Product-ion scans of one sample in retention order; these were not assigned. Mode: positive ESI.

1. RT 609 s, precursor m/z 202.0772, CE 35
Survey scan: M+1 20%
68.9992 / 3 | 69.1003 / 3 | 76.8938 / 3 | 80.9475 / 3 | 83.9099 / 3 | 85.9885 / 3 | 86.0595 / 3 | 202.0768 / 100

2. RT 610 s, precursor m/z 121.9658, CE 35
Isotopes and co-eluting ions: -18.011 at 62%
55.8926 / 86 | 93.0569 / 100 | 116.9553 / 75

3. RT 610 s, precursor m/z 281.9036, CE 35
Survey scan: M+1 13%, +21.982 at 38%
56.9924 / 41 | 60.0060 / 38 | 72.9721 / 38 | 90.9761 / 100 | 134.9950 / 43 | 141.9865 / 50 | 148.9058 / 35 | 165.1261 / 40 | 188.0036 / 42 | 260.7452 / 45

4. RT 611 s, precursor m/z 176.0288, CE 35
58.0647 / 39 | 59.0727 / 45 | 59.9848 / 43 | 61.0300 / 41 | 118.0858 / 100 | 176.0286 / 70

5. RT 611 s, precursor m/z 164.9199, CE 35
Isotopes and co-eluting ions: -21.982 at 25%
57.8903 / 66 | 62.3720 / 69 | 64.7132 / 56 | 75.4011 / 58 | 84.5977 / 59 | 104.1947 / 55 | 120.4215 / 63 | 126.6678 / 59 | 153.0892 / 55 | 164.9197 / 100

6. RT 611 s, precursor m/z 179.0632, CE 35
73.0280 / 65 | 85.9771 / 28 | 98.9839 / 33 | 123.1521 / 32 | 136.0210 / 38 | 164.0395 / 60 | 170.0251 / 30 | 179.0629 / 100

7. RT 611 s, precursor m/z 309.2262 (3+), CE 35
150.6395 / 36 | 158.9626 / 36 | 173.4603 / 100 | 183.1660 / 33 | 207.5360 / 34 | 211.6613 / 40 | 432.2043 / 40 | 467.3153 / 40 | 590.4720 / 42 | 648.9706 / 45

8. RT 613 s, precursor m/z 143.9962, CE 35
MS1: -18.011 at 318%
62.0290 / 78 | 68.0382 / 93 | 98.0960 / 95 | 101.8551 / 77 | 105.0136 / 100

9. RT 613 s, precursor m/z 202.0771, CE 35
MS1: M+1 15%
53.0703 / 3 | 58.0649 / 4 | 121.8327 / 4 | 125.1150 / 3 | 128.8782 / 3 | 131.0811 / 4 | 132.1264 / 3 | 202.0768 / 100

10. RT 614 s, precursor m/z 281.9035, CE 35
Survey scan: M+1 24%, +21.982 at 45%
66.0218 / 25 | 82.8868 / 29 | 90.9761 / 100 | 99.9993 / 29 | 107.1181 / 26 | 146.1338 / 26

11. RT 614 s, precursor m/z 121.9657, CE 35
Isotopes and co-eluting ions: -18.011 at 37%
55.7671 / 83 | 57.1976 / 84 | 75.1731 / 100 | 107.8460 / 94 | 110.4083 / 82 | 111.5196 / 93 | 113.5925 / 83

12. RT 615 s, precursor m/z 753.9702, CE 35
89.0592 / 100 | 133.0855 / 71 | 198.1217 / 49 | 199.8240 / 52 | 204.0103 / 49 | 217.9836 / 52 | 227.1873 / 56 | 250.7270 / 55 | 299.7324 / 59 | 356.7611 / 51

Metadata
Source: Homo sapiens
MS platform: Obitrap ID-X Tribrid
Clinical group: deceased body donor
Decomposition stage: Fresh
Method: HILIC, positive ESI, metabolomics
Time: 2-10 days (fresh, pre-placement)
Material: tibial bone
Project: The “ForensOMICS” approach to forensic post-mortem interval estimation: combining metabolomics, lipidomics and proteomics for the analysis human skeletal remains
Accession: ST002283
